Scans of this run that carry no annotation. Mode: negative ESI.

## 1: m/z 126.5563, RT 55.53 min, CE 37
strong (>30%): 126.9051
weak (<5%): 127.0512

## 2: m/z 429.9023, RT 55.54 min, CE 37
strong (>30%): 126.9052

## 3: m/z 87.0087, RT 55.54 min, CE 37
strong (>30%): 87.0085 74.6385 51.9774

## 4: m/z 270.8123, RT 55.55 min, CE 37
strong (>30%): 126.9051

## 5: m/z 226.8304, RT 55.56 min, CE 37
strong (>30%): 226.8306 99.9259

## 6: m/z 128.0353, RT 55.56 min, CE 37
strong (>30%): 128.0354
medium (5-30%): 67.5255

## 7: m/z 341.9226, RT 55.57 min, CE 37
strong (>30%): 126.9051

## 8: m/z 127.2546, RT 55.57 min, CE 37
strong (>30%): 126.9051

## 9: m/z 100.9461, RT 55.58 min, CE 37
strong (>30%): 100.9461
weak (<5%): 84.9512 70.9860 57.0343

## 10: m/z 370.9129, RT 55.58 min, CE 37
strong (>30%): 126.9052
medium (5-30%): 72.6879

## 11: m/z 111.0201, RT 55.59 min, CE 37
strong (>30%): 111.0199 64.0192 69.1745 105.8354 101.5085 56.4082 52.9384

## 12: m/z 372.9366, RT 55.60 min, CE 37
strong (>30%): 126.9052
weak (<5%): 71.9407

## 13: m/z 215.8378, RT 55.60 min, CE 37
strong (>30%): 215.8380 126.9052

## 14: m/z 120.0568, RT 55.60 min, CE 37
strong (>30%): 120.0568
medium (5-30%): 50.6400 88.5699 109.3112 115.1510

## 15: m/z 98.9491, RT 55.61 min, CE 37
strong (>30%): 98.9491
weak (<5%): 82.9542

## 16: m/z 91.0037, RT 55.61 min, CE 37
strong (>30%): 63.5617 54.4496 87.2758 66.8649 53.9692

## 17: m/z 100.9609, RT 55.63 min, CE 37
strong (>30%): 84.9512

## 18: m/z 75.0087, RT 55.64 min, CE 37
strong (>30%): 75.0088
medium (5-30%): 72.9932

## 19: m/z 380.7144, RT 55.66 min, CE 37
strong (>30%): 126.9051
medium (5-30%): 380.7150

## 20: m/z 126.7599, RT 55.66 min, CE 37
strong (>30%): 126.9052
weak (<5%): 127.0494 126.7559

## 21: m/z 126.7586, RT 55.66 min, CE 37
strong (>30%): 126.9052
weak (<5%): 127.0513

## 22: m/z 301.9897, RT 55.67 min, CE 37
strong (>30%): 126.9052

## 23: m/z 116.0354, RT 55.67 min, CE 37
strong (>30%): 89.0149
medium (5-30%): 94.2909 91.5859 68.4003

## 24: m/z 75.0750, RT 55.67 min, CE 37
strong (>30%): 72.9931
medium (5-30%): 75.0748

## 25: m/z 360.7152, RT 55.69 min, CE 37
strong (>30%): 360.7152 126.9052
medium (5-30%): 64.9078 53.0010

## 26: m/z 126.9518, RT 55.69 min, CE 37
strong (>30%): 126.9050
weak (<5%): 127.0483

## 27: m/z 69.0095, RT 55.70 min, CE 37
strong (>30%): 69.0095
weak (<5%): 56.1436 57.2383

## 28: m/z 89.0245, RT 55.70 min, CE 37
strong (>30%): 89.0245
medium (5-30%): 72.8107 76.2016 60.1470

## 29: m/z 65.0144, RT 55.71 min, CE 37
strong (>30%): 65.0144
weak (<5%): 64.0065

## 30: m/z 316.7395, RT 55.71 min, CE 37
strong (>30%): 316.7396
medium (5-30%): 126.9051
weak (<5%): 72.3653 258.5579 102.2591 72.3687 240.3733 71.3457 64.8437

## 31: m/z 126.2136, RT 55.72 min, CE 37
strong (>30%): 51.8824 86.7540 57.2193 69.3217 74.4430

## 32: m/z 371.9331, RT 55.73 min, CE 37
strong (>30%): 126.9051

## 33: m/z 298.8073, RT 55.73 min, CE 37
strong (>30%): 126.9053 71.9196
medium (5-30%): 217.9610 67.7791 63.5625

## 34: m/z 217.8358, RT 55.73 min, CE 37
strong (>30%): 217.8358 126.9051
weak (<5%): 61.8232 76.2033 67.0172 140.7901 71.2366

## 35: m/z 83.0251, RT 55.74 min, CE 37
strong (>30%): 83.0251
weak (<5%): 53.2720 69.7082 56.9611 50.9483

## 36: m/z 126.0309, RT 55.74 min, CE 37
strong (>30%): 126.0308 57.4054 61.2476 63.7107 63.9134

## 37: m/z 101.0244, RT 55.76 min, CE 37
strong (>30%): 84.9512

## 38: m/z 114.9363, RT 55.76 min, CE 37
strong (>30%): 114.9362
medium (5-30%): 71.0171 71.0134
weak (<5%): 73.0405 64.9291

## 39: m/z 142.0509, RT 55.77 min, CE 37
strong (>30%): 56.4837 99.8899

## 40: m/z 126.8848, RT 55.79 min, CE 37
strong (>30%): 126.9051
weak (<5%): 127.0513

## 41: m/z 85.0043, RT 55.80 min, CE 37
strong (>30%): 85.0044
medium (5-30%): 57.9933
weak (<5%): 72.2249

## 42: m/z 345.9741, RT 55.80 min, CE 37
strong (>30%): 100.9464
medium (5-30%): 252.0808 72.0825 107.9431 52.0415

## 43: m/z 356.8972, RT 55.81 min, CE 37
strong (>30%): 126.9052

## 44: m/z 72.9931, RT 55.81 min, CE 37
strong (>30%): 72.9931
medium (5-30%): 55.0998

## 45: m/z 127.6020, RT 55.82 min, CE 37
strong (>30%): 105.7263 70.1535

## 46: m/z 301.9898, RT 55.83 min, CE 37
strong (>30%): 126.9052

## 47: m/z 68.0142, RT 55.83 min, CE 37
strong (>30%): 68.0142 50.0034

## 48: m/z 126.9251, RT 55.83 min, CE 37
strong (>30%): 126.9052
weak (<5%): 127.0496

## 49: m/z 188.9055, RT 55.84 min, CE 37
strong (>30%): 126.9053 72.0455 170.0180 150.1898

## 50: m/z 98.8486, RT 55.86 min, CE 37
strong (>30%): 82.9541

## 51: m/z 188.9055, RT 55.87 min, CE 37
strong (>30%): 174.8897
medium (5-30%): 72.3559 142.9321 167.2533 173.8113 62.2719 87.5350

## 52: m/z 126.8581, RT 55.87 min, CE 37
strong (>30%): 126.9051

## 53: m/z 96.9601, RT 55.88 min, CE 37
strong (>30%): 96.9600
medium (5-30%): 79.9573
weak (<5%): 72.3498 78.9589

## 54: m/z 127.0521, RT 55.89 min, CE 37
strong (>30%): 126.9051
weak (<5%): 127.0486

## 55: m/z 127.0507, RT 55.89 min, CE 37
strong (>30%): 126.9051
weak (<5%): 127.0494

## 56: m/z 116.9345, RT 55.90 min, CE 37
strong (>30%): 116.9348 73.0296
medium (5-30%): 90.0100 99.9259
weak (<5%): 101.9588 66.9396 78.1103

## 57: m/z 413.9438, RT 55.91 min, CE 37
strong (>30%): 126.9051

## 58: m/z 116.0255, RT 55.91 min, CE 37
strong (>30%): 116.0254 89.0143
medium (5-30%): 63.0400

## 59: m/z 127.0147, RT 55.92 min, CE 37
strong (>30%): 126.9050

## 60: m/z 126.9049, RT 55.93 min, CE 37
strong (>30%): 126.9051

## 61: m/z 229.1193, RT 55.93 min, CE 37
strong (>30%): 229.1199 85.0296 101.9243 213.2432

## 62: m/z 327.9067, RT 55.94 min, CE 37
strong (>30%): 126.9051

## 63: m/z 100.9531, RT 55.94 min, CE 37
strong (>30%): 84.9512

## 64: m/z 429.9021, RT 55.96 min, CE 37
strong (>30%): 126.9051
medium (5-30%): 70.8362

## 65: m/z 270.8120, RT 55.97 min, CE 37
strong (>30%): 126.9051

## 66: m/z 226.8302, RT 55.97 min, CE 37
strong (>30%): 226.8305 99.9259

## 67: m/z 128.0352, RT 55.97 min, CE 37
strong (>30%): 128.0354
medium (5-30%): 71.7927 89.3989

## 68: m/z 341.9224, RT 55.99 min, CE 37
strong (>30%): 126.9051

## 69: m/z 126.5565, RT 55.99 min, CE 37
strong (>30%): 126.9051

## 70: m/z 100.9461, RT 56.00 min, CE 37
strong (>30%): 100.9461
weak (<5%): 84.9512

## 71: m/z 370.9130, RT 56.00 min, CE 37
strong (>30%): 126.9051
weak (<5%): 72.6892

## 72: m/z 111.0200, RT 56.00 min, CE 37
strong (>30%): 111.0202 79.2522 50.2443 105.5695 101.5636 58.4863

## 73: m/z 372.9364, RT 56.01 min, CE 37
strong (>30%): 126.9051

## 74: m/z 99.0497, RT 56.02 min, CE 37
strong (>30%): 82.9542
medium (5-30%): 99.0498

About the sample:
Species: Mus musculus
Mass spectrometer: Thermo Q Exactive Plus Orbitrap
Preparation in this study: Hepatocytes extracted on dry ice with 80:20 methanol:water, dried, reconstituted in acetonitrile:methanol:water; mixed mode HILICpak VT50 2D column, Q Exactive Plus, negative ESI, full MS 65-975 m/z.
Material: primary hepatocytes
Treatment: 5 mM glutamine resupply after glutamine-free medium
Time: 60 min after glutamine
Genotype: GLS2 knockout
This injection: chromatography: Other; HILICpak VT50 2D column (150 mm x 2.0 mm, 5 µm particle size, Shodex, Japan)
Dataset: GLS2KO vs WT mouse hepatocytes
